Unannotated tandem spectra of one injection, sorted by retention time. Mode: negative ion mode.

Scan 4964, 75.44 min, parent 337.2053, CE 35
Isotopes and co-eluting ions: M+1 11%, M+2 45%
idx	ProductMz	intensity [%]
1	96.8672	39
2	123.0541	6
3	197.1573	3
4	223.2186	2
5	246.7885	3
6	253.2185	6
7	267.2985	2
8	269.1110	3
9	272.9213	2
10	275.2766	13
11	291.2190	5
12	293.1542	89
13	294.3303	10
14	295.0286	7
15	305.1654	3
16	309.3322	3
17	316.9950	7
18	319.1934	100
19	320.1479	10
20	321.2789	4

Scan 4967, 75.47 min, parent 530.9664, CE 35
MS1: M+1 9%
idx	ProductMz	intensity [%]
1	183.1125	8
2	199.2318	14
3	231.0649	12
4	257.8447	8
5	269.0622	33
6	270.2737	8
7	281.0980	28
8	282.8342	8
9	295.1984	13
10	318.8591	9
11	330.9932	100
12	345.2706	8
13	367.1702	9
14	381.1736	26
15	384.4603	10
16	434.2597	20
17	435.1594	10
18	443.0974	11
19	471.3956	42
20	486.9772	26
21	494.2692	56
22	495.1721	17
23	500.3972	9
24	511.2076	20
25	512.1185	37
26	513.3550	27
27	516.4455	17
28	520.4775	16

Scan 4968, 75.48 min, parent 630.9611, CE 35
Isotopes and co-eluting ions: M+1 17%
idx	ProductMz	intensity [%]
1	228.7751	27
2	269.2377	25
3	279.3279	35
4	281.0233	21
5	331.0792	82
6	370.3653	62
7	381.0831	73
8	408.0170	24
9	415.2613	28
10	430.9440	100
11	444.2322	26
12	459.2121	40
13	471.1287	34
14	497.2367	16
15	511.2348	25
16	514.6121	17
17	527.0075	22
18	559.7936	57
19	567.2858	25
20	568.0170	38
21	571.4810	45
22	576.4357	52
23	584.1321	31
24	585.4115	72
25	586.4290	46
26	601.3769	34
27	612.7415	80
28	613.4431	26

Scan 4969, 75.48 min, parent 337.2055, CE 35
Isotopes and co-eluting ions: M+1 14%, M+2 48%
idx	ProductMz	intensity [%]
1	207.1370	5
2	223.0898	3
3	224.2857	3
4	229.1584	2
5	249.2373	8
6	251.9784	2
7	269.2511	2
8	275.1262	6
9	293.1203	65
10	294.1273	4
11	295.2928	3
12	309.3135	8
13	317.1477	3
14	319.0772	100
15	320.1914	21

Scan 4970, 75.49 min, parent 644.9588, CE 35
idx	ProductMz	intensity [%]
1	580.9922	100
2	598.6776	3
3	600.8577	3
4	608.4179	2

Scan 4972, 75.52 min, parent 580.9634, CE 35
idx	ProductMz	intensity [%]
1	168.9038	37
2	237.0519	10
3	238.9791	20
4	269.0763	46
5	281.0293	82
6	319.0908	16
7	331.1638	64
8	341.7917	10
9	343.2948	11
10	381.0660	100
11	382.2447	9
12	407.0898	10
13	431.0589	41
14	451.3376	23
15	484.3140	33
16	497.3604	10
17	501.2392	20
18	507.4828	34
19	519.2463	10
20	520.3869	15
21	522.4726	24
22	525.8760	10
23	534.4116	65
24	535.1751	24
25	537.3176	31
26	545.1192	19
27	562.6588	24
28	563.3282	19

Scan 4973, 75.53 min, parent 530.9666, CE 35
idx	ProductMz	intensity [%]
1	223.2182	13
2	255.2558	11
3	269.0564	37
4	278.0898	19
5	281.1034	67
6	282.2266	34
7	283.1423	88
8	331.0318	100
9	337.3858	15
10	339.0941	25
11	381.0253	56
12	410.1152	13
13	429.2152	19
14	433.2810	11
15	434.2141	82
16	456.2502	12
17	469.4517	19
18	470.3613	33
19	486.8981	45
20	491.0015	13
21	494.1354	83
22	495.6559	74
23	500.2933	13
24	503.7801	12
25	511.4752	29
26	512.2929	58
27	513.5072	24
28	520.6920	23

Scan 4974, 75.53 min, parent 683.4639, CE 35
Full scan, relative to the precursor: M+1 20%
idx	ProductMz	intensity [%]
1	218.8723	6
2	272.9762	3
3	277.3422	100
4	281.3398	13
5	345.1993	5
6	402.2529	3
7	421.4335	5
8	423.1378	10
9	431.3178	15
10	432.3397	4
11	445.3264	11
12	453.1899	4
13	481.2036	15
14	483.2262	5
15	515.1889	3
16	523.3565	3
17	538.6817	4
18	543.5840	6
19	564.9796	3
20	594.0823	3
21	625.4907	13
22	637.2616	18
23	640.8965	5
24	647.2441	14
25	660.9670	6
26	664.8275	13
27	666.4083	4
28	667.5337	7

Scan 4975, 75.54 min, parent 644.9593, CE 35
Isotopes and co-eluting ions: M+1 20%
idx	ProductMz	intensity [%]
1	402.2308	3
2	581.0623	100
3	584.6765	3
4	608.2158	5
5	609.3507	2
6	624.8807	3
7	626.4527	4
8	627.3616	2

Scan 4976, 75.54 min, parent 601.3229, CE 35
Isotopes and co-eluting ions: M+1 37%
idx	ProductMz	intensity [%]
1	227.0505	2
2	261.1054	17
3	279.2085	7
4	293.0539	3
5	357.2009	8
6	417.2126	3
7	431.3260	100
8	442.2383	3
9	444.9081	7
10	469.6946	4
11	471.5563	4
12	505.3347	5
13	521.5277	5
14	538.3222	3
15	541.5071	3
16	543.3721	3
17	547.3123	3
18	548.9889	2
19	555.0239	16
20	555.7048	4
21	557.6641	5
22	561.0642	8
23	567.7076	6
24	578.6249	3
25	581.0153	21
26	581.9806	2
27	583.1548	36

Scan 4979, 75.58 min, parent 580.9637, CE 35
idx	ProductMz	intensity [%]
1	169.0506	7
2	221.1168	7
3	251.2378	21
4	269.0187	22
5	281.0740	71
6	300.1489	24
7	319.1054	35
8	331.1168	51
9	358.4011	13
10	378.8737	12
11	381.1824	100
12	405.1752	13
13	423.4156	15
14	431.1029	19
15	475.3029	14
16	504.3235	12
17	507.5497	13
18	517.2607	7
19	519.7028	18
20	521.6641	17
21	522.2904	10
22	523.4047	9
23	524.3217	7
24	534.5539	33
25	561.1811	7
26	562.0900	13
27	563.3290	51
28	571.4640	24

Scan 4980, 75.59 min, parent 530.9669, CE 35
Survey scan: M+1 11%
idx	ProductMz	intensity [%]
1	185.9300	9
2	203.0042	16
3	281.0799	100
4	300.9942	29
5	331.1100	65
6	359.2962	10
7	381.0794	58
8	382.0255	10
9	400.3989	10
10	406.8920	9
11	425.3394	14
12	434.4338	52
13	435.3568	18
14	441.2242	30
15	441.9062	11
16	442.9450	9
17	458.3179	16
18	470.4670	9
19	473.0242	24
20	484.1572	38
21	486.4130	56
22	489.3383	9
23	494.3361	27
24	495.1611	48
25	512.4868	58
26	513.2567	40
27	515.4614	13
28	527.3659	15

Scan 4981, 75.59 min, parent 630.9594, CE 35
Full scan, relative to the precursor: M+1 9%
idx	ProductMz	intensity [%]
1	214.1584	21
2	248.1677	17
3	269.0460	19
4	281.2414	18
5	319.1539	48
6	325.1778	33
7	331.0579	28
8	346.2892	29
9	369.1423	17
10	380.9459	46
11	425.7204	32
12	431.3320	38
13	456.4801	72
14	515.3139	17
15	529.3611	27
16	556.5945	24
17	565.3534	28
18	570.5550	30
19	571.5296	25
20	584.5421	61
21	586.5837	78
22	592.1521	16
23	595.4936	20
24	598.4481	20
25	602.1898	28
26	611.0878	54
27	612.8640	100
28	613.4899	55

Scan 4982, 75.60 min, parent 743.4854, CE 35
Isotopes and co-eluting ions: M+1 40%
idx	ProductMz	intensity [%]
1	256.2369	2
2	280.3151	3
3	415.2606	2
4	416.2370	3
5	417.2283	3
6	482.9633	3
7	491.1879	2
8	507.4250	8
9	508.2836	24
10	509.3818	10
11	545.3359	2
12	681.0137	100
13	699.3537	3
14	700.8611	3
15	725.1445	7
16	727.1454	3

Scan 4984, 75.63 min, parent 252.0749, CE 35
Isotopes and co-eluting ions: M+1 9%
idx	ProductMz	intensity [%]
1	143.0596	12
2	150.1810	16
3	151.0315	24
4	152.1311	37
5	182.9580	12
6	193.0668	11
7	208.0544	42
8	209.1036	13
9	221.9378	11
10	222.9812	96
11	224.1401	100
12	232.2919	10
13	234.0559	37
14	236.1980	23

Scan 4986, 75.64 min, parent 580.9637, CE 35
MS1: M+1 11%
idx	ProductMz	intensity [%]
1	218.9187	27
2	223.8351	8
3	231.1366	8
4	269.0391	19
5	281.1357	88
6	319.2365	17
7	331.1220	100
8	381.1564	73
9	385.4517	9
10	422.1484	10
11	431.1356	8
12	436.1407	17
13	460.1234	11
14	483.2526	8
15	484.1942	18
16	485.5258	27
17	490.2590	17
18	496.1990	10
19	517.2982	13
20	518.4980	12
21	534.9435	40
22	536.6088	31
23	537.8436	12
24	544.3043	12
25	545.4461	31
26	560.9557	23
27	562.5462	54
28	563.6353	44

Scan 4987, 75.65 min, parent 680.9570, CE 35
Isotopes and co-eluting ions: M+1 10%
idx	ProductMz	intensity [%]
1	280.3430	33
2	367.2088	14
3	368.9702	21
4	381.0128	62
5	398.1725	20
6	430.9790	34
7	445.4593	58
8	454.8952	15
9	481.0184	41
10	491.2180	21
11	507.2099	25
12	533.1784	29
13	534.1107	33
14	594.9855	18
15	596.8134	26
16	612.8482	31
17	620.4757	48
18	621.4198	29
19	631.2281	80
20	634.1242	17
21	634.9990	25
22	636.4199	40
23	637.5887	54
24	644.7283	28
25	646.5782	26
26	649.5547	14
27	660.8712	14
28	662.1575	100

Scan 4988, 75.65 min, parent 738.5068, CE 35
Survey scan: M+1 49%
idx	ProductMz	intensity [%]
1	262.2417	3
2	279.2878	100
3	402.3738	2
4	434.1277	7
5	434.8980	2
6	458.2993	5
7	476.1871	12
8	594.9806	2
9	608.1822	5
10	621.1497	2
11	622.5301	2
12	631.0275	21
13	634.2006	3
14	646.3365	5
15	653.8497	7
16	674.1702	3
17	692.0383	3
18	692.8519	5
19	693.9666	10
20	702.3948	5
21	718.9061	14
22	723.0878	3

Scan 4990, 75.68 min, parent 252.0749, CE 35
idx	ProductMz	intensity [%]
1	149.9975	10
2	151.1487	17
3	179.1575	14
4	192.8969	8
5	208.1385	100
6	209.1665	89
7	223.2081	74
8	224.0265	66
9	225.0889	10
10	234.0786	17
11	249.1166	26

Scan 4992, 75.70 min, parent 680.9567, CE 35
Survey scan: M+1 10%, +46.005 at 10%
idx	ProductMz	intensity [%]
1	251.2605	15
2	279.1699	39
3	281.0421	36
4	313.8212	16
5	318.9419	56
6	331.1350	44
7	368.9819	7
8	380.9932	25
9	431.0076	56
10	460.1483	11
11	480.9894	35
12	514.3010	11
13	518.5082	11
14	535.1799	12
15	578.9583	11
16	586.1532	44
17	600.6955	20
18	607.0329	42
19	618.3821	11
20	624.7305	13
21	632.1579	20
22	635.0049	16
23	636.2689	13
24	642.1990	10
25	648.9703	9
26	657.5262	20
27	658.2213	7
28	662.2689	100

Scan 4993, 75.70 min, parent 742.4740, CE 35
idx	ProductMz	intensity [%]
1	277.2992	17
2	412.3561	6
3	413.3353	5
4	505.3216	100
5	506.3058	61
6	642.0162	3
7	679.6908	6
8	696.1447	4
9	697.0220	4
10	698.8718	3
11	725.0226	2
12	726.1877	6

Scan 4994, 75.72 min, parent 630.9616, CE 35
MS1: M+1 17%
idx	ProductMz	intensity [%]
1	219.1445	51
2	280.9225	100
3	297.2114	24
4	301.2834	33
5	319.2302	50
6	331.1810	23
7	360.1030	73
8	375.2756	59
9	381.3709	74
10	411.0396	27
11	413.4011	86
12	481.3172	60
13	492.2987	26
14	536.2585	31
15	546.9731	62
16	571.6849	79
17	580.2958	25
18	584.2973	84
19	585.2680	69
20	587.2267	24
21	588.8157	33
22	591.1630	27
23	594.1821	50
24	601.4977	51
25	607.7421	96
26	612.4468	40
27	613.2743	24
28	615.2945	36

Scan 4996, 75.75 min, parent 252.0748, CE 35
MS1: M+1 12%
idx	ProductMz	intensity [%]
1	79.9476	12
2	151.0872	12
3	152.1306	12
4	158.0940	14
5	165.1471	16
6	207.1678	68
7	208.1715	98
8	209.1062	100
9	209.9585	21
10	233.2653	11
11	234.1444	11
12	235.2217	11
13	249.0276	13

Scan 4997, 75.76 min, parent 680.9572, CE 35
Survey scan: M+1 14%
idx	ProductMz	intensity [%]
1	240.7499	16
2	310.9870	26
3	331.0195	27
4	341.1130	31
5	369.0872	35
6	378.1204	17
7	381.2089	27
8	415.1297	24
9	430.9378	42
10	445.4553	27
11	482.9877	21
12	489.3018	23
13	494.8729	20
14	544.1669	25
15	551.0912	17
16	567.3105	16
17	581.7302	16
18	584.2437	16
19	587.9147	23
20	600.4593	37
21	623.8555	27
22	634.3685	57
23	635.2377	27
24	636.3873	18
25	637.5402	35
26	644.2299	24
27	648.4549	23
28	662.7621	100

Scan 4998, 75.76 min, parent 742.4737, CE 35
idx	ProductMz	intensity [%]
1	253.3021	4
2	277.2418	18
3	414.3394	2
4	462.8610	4
5	487.0125	5
6	488.2932	4
7	491.2139	3
8	505.2628	100
9	506.2837	64
10	507.2182	5
11	622.7343	2
12	635.9194	3
13	658.7175	2
14	695.4833	3
15	696.2027	6
16	718.1683	5
17	722.4545	3
18	724.2799	8

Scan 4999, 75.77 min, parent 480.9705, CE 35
idx	ProductMz	intensity [%]
1	161.1675	15
2	169.0073	33
3	207.1557	13
4	225.7993	20
5	227.0894	10
6	245.2070	36
7	255.9049	9
8	265.1998	9
9	281.1174	100
10	313.0156	9
11	329.1873	19
12	331.0465	52
13	335.2687	16
14	345.1630	9
15	362.1628	9
16	375.2522	13
17	405.7469	13
18	412.0802	22
19	413.2657	31
20	434.2297	49
21	435.2940	37
22	437.0034	12
23	439.2641	11
24	445.1675	21
25	457.3557	39
26	462.3578	32
27	463.2683	67
28	464.5044	28

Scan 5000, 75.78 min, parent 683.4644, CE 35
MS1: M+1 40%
idx	ProductMz	intensity [%]
1	253.1149	12
2	255.2414	44
3	277.3039	100
4	279.3309	22
5	285.0197	9
6	339.1191	8
7	386.1125	3
8	407.1228	10
9	409.0488	4
10	423.5043	6
11	445.4730	4
12	451.4842	11
13	466.3277	7
14	467.8993	4
15	559.3550	11
16	580.3785	4
17	615.2021	4
18	620.4709	4
19	636.9072	21
20	639.5529	5
21	642.7696	9
22	647.5170	4
23	657.1296	7
24	659.8019	7
25	662.9243	12
26	664.4699	26
27	665.2289	4
28	675.0342	8

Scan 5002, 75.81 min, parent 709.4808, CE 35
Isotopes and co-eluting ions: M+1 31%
idx	ProductMz	intensity [%]
1	277.0338	3
2	279.2477	100
3	280.2526	46
4	281.2543	9
5	429.2693	3
6	447.3254	12
7	448.2720	4
8	620.2908	2
9	652.8088	3
10	653.4173	2
11	670.1037	2

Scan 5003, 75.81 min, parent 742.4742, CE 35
idx	ProductMz	intensity [%]
1	277.1730	23
2	281.2816	5
3	283.0477	4
4	293.1628	3
5	401.9451	2
6	412.1454	3
7	414.5094	3
8	452.3134	3
9	505.2957	100
10	506.3501	79
11	528.5341	3
12	555.0861	3
13	651.2505	2
14	658.1190	2
15	679.0759	3
16	683.9503	3
17	695.8540	5
18	698.1231	2
19	724.0411	9
20	724.6503	3

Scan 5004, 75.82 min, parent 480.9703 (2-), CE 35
idx	ProductMz	intensity [%]
1	159.3103	12
2	168.9892	33
3	219.0448	15
4	225.9069	15
5	245.3148	20
6	281.0662	100
7	321.3200	38
8	324.5070	13
9	331.0529	67
10	342.2311	12
11	352.2738	13
12	368.9763	15
13	375.4556	14
14	391.1701	15
15	393.4805	14
16	398.1655	22
17	419.4829	10
18	423.2425	20
19	433.6308	21
20	434.9991	39
21	436.1969	24
22	437.3328	72
23	449.2878	28
24	461.0186	31
25	462.2373	41
26	463.3758	47
27	464.4082	27
28	943.1983	8

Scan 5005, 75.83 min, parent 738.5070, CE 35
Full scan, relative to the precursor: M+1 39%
idx	ProductMz	intensity [%]
1	279.2763	100
2	394.3721	3
3	408.1519	4
4	489.4694	2
5	515.1296	6
6	524.5693	3
7	602.4033	4
8	608.1536	8
9	627.7224	2
10	630.9961	31
11	632.3220	2
12	642.6115	2
13	648.2875	9
14	670.2447	4
15	674.8868	4
16	677.7921	6
17	712.1246	5
18	720.2766	7
19	730.8966	3
20	733.7682	4

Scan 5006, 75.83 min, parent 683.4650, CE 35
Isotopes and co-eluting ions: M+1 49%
idx	ProductMz	intensity [%]
1	214.9714	13
2	255.1846	33
3	277.3051	100
4	279.2549	36
5	301.2303	6
6	315.1255	7
7	325.3364	11
8	331.0961	11
9	421.3319	7
10	423.2568	19
11	431.3519	26
12	432.4607	12
13	444.8929	15
14	458.2962	5
15	470.4792	15
16	472.5489	11
17	512.5953	11
18	525.2364	7
19	563.1218	5
20	595.6202	8
21	611.4005	6
22	636.0422	9
23	637.4814	16
24	639.1270	13
25	650.9691	14
26	662.7451	13
27	664.8388	7
28	665.4941	15

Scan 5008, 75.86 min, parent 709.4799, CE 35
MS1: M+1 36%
idx	ProductMz	intensity [%]
1	279.2878	100
2	280.2433	41
3	380.0461	3
4	443.2186	3
5	446.9064	7
6	448.3988	7
7	664.8167	4
8	665.5618	4
9	674.4517	3
10	676.3112	2
11	690.9916	7
12	692.3894	6

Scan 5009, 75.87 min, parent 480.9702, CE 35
idx	ProductMz	intensity [%]
1	168.9239	32
2	218.9604	12
3	245.0155	12
4	257.1360	25
5	281.0728	100
6	289.2164	14
7	306.3036	21
8	330.9565	43
9	332.0016	6
10	339.1677	11
11	365.8394	14
12	375.1451	8
13	382.2849	27
14	383.1690	19
15	394.2443	17
16	407.3960	20
17	408.4073	19
18	419.7510	6
19	421.0657	24
20	421.6805	12
21	435.5139	47
22	436.8053	51
23	440.8516	7
24	442.2582	10
25	445.4682	14
26	462.6509	77
27	463.4333	44
28	464.4586	20

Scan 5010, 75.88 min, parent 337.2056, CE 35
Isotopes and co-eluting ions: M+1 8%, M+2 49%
idx	ProductMz	intensity [%]
1	122.9033	5
2	124.9752	2
3	209.0439	3
4	218.0965	3
5	233.1274	6
6	235.7439	3
7	251.2884	5
8	265.2632	4
9	268.2844	4
10	291.2164	2
11	293.1234	50
12	317.0046	8
13	319.1110	100
14	320.0344	13
15	321.0482	2

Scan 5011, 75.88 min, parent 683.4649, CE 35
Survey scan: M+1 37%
idx	ProductMz	intensity [%]
1	243.2072	11
2	251.0667	10
3	275.2969	10
4	277.2952	100
5	395.0336	10
6	403.1830	6
7	423.3004	18
8	445.1477	6
9	447.1285	6
10	467.2601	11
11	512.1417	12
12	517.2440	6
13	526.7047	6
14	531.1998	6
15	539.8576	15
16	571.2744	6
17	574.9558	8
18	581.2617	8
19	585.4929	7
20	605.9390	6
21	623.2484	14
22	626.0330	7
23	639.1784	6
24	645.3287	7
25	650.1642	19
26	663.1187	6
27	665.0071	18
28	681.9133	14

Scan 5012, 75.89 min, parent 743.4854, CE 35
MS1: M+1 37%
idx	ProductMz	intensity [%]
1	279.2363	3
2	507.4084	9
3	508.3207	18
4	509.4519	17
5	680.9828	100
6	698.9617	4
7	726.0559	4

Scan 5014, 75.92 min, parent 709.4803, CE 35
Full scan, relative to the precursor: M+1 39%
idx	ProductMz	intensity [%]
1	279.2687	100
2	280.2367	40
3	429.1797	4
4	441.9130	3
5	447.1423	5
6	448.3831	8
7	450.3727	4
8	457.8864	2
9	499.1290	2
10	625.3322	2
11	650.5854	2
12	664.0418	5
13	680.7822	3
14	695.5220	2

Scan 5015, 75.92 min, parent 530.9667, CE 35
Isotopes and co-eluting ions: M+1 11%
idx	ProductMz	intensity [%]
1	169.1394	20
2	219.0461	21
3	268.9533	64
4	270.1064	40
5	280.9362	99
6	283.6995	11
7	313.0288	23
8	331.0788	100
9	345.2856	27
10	353.2001	16
11	381.1053	22
12	403.4284	10
13	434.4056	54
14	435.1900	46
15	442.8748	12
16	458.1955	11
17	469.1470	14
18	470.3850	62
19	471.2277	31
20	472.3578	29
21	477.2328	24
22	485.0145	28
23	486.2399	40
24	487.4399	24
25	494.3704	23
26	500.5483	11
27	512.7311	81
28	513.3813	24

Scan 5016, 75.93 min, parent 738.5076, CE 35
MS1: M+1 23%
idx	ProductMz	intensity [%]
1	279.2639	100
2	293.3653	5
3	343.2112	2
4	355.1473	3
5	382.2183	5
6	402.3772	4
7	406.0302	2
8	415.0873	5
9	458.5006	8
10	476.4377	21
11	490.9807	9
12	528.7784	4
13	551.5319	8
14	569.7430	4
15	592.0409	3
16	607.7164	3
17	629.7458	9
18	631.1514	8
19	651.6415	20
20	654.8759	9
21	660.2361	8
22	664.3592	2
23	671.0197	5
24	678.7759	7
25	691.7910	5
26	692.4273	3
27	695.2856	6
28	720.2562	10

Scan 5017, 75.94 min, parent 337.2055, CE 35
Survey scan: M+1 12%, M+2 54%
idx	ProductMz	intensity [%]
1	96.9422	35
2	191.0731	3
3	199.1519	4
4	223.1303	3
5	268.9095	3
6	277.2303	5
7	291.2496	3
8	293.1094	53
9	294.2309	5
10	302.1081	2
11	317.0992	7
12	319.2348	100
13	320.3752	12

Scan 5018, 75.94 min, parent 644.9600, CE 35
idx	ProductMz	intensity [%]
1	255.1207	3
2	342.9445	2
3	414.6719	3
4	458.4451	3
5	463.9393	2
6	480.4095	3
7	533.0296	6
8	537.2269	3
9	581.0159	100
10	583.1440	4
11	598.1213	2
12	599.1879	3
13	605.0582	2
14	626.1249	3

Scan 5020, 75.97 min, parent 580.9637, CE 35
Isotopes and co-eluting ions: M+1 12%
idx	ProductMz	intensity [%]
1	201.0947	11
2	221.9270	15
3	281.0401	100
4	330.7908	62
5	381.0378	89
6	403.1937	11
7	411.4518	7
8	412.2644	9
9	431.0313	23
10	492.2210	12
11	501.7537	18
12	506.4348	14
13	517.1447	16
14	517.9329	32
15	519.3518	18
16	522.7230	11
17	523.5402	8
18	533.6334	13
19	534.3444	37
20	535.2158	17
21	536.5087	22
22	537.4528	11
23	541.4854	15
24	553.5302	13
25	560.0928	10
26	560.9017	10
27	562.4038	16
28	563.3029	26

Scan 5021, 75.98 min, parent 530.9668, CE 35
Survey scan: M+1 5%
idx	ProductMz	intensity [%]
1	201.1398	12
2	218.9263	33
3	269.0685	39
4	281.0351	95
5	281.9885	17
6	287.3033	13
7	327.3788	13
8	331.0573	100
9	341.0901	13
10	381.1145	28
11	399.1880	13
12	422.1824	15
13	431.1093	12
14	432.7298	19
15	434.2603	75
16	441.0546	12
17	442.8645	12
18	445.0093	23
19	471.5648	18
20	484.1312	18
21	485.0380	33
22	487.4271	12
23	491.0812	15
24	494.1927	66
25	498.1749	17
26	512.1920	37
27	513.2304	34
28	518.6876	28

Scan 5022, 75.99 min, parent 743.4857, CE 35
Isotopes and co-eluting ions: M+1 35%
idx	ProductMz	intensity [%]
1	255.0337	2
2	280.1617	3
3	483.9944	3
4	507.2584	12
5	508.4259	13
6	509.3746	18
7	680.8881	100
8	698.9401	4
9	699.6481	4
10	725.1160	5

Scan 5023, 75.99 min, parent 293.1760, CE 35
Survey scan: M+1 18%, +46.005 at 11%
idx	ProductMz	intensity [%]
1	96.9964	3
2	113.0783	3
3	163.1848	3
4	221.1091	64
5	236.2179	100
6	243.2621	3
7	249.2192	4
8	265.1894	2
9	275.1009	5

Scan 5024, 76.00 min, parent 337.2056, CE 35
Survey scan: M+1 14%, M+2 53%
idx	ProductMz	intensity [%]
1	97.0017	17
2	123.1118	5
3	139.0871	3
4	213.1675	5
5	225.1252	4
6	243.0228	5
7	253.1535	3
8	265.1768	4
9	269.2511	3
10	281.1840	4
11	291.1128	8
12	293.1814	48
13	294.3568	3
14	297.1677	3
15	302.1521	2
16	307.3769	4
17	317.1568	8
18	319.2884	100
19	320.2667	11

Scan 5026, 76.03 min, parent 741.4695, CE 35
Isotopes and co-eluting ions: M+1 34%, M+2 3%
idx	ProductMz	intensity [%]
1	253.1308	4
2	277.3359	10
3	413.3358	3
4	505.3699	100
5	677.2374	2
6	723.2891	2

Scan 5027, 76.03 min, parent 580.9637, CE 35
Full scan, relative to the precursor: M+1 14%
idx	ProductMz	intensity [%]
1	221.7744	23
2	268.9805	15
3	281.0687	89
4	312.1651	24
5	319.0057	36
6	331.1536	85
7	340.8453	16
8	345.1338	26
9	354.2037	13
10	381.0755	100
11	383.1191	15
12	390.2064	15
13	409.4094	52
14	420.2092	18
15	431.0473	13
16	449.2421	21
17	481.3976	12
18	483.3378	26
19	484.7529	21
20	501.1756	29
21	502.7383	13
22	506.3578	20
23	534.2934	19
24	535.4924	13
25	537.3708	53
26	561.3138	22
27	562.5144	85
28	563.5046	66

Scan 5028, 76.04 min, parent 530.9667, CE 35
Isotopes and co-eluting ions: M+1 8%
idx	ProductMz	intensity [%]
1	168.9594	9
2	200.8714	9
3	248.1287	8
4	253.7321	18
5	269.0708	9
6	281.0641	100
7	298.8329	19
8	331.0488	29
9	355.1676	8
10	381.0487	22
11	422.3378	7
12	428.0612	12
13	434.2466	17
14	435.3745	15
15	457.3116	10
16	459.1094	7
17	473.2552	9
18	480.3920	9
19	484.7617	16
20	485.3693	12
21	487.2609	7
22	489.3951	10
23	494.2112	10
24	495.0632	8
25	511.0505	10
26	512.5517	19
27	515.4209	9
28	519.0774	10

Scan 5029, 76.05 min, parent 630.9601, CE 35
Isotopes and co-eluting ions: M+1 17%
idx	ProductMz	intensity [%]
1	280.9843	70
2	292.7142	21
3	331.1924	62
4	369.2606	35
5	381.1201	57
6	432.3906	28
7	456.2647	23
8	458.2067	39
9	460.4571	56
10	461.1920	23
11	481.2306	24
12	485.4255	22
13	526.9590	21
14	527.5667	21
15	533.2547	23
16	555.4694	30
17	557.2496	23
18	573.7463	51
19	584.2824	78
20	586.4717	20
21	587.0786	100
22	591.9356	49
23	594.2386	48
24	601.9921	40
25	612.3665	49
26	613.1579	64
27	615.4726	35
28	616.7389	20

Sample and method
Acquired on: LTQ-FT (Thermo Fisher Scientific)
Sample: blank injection
Data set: LC-MS analysis of parsley
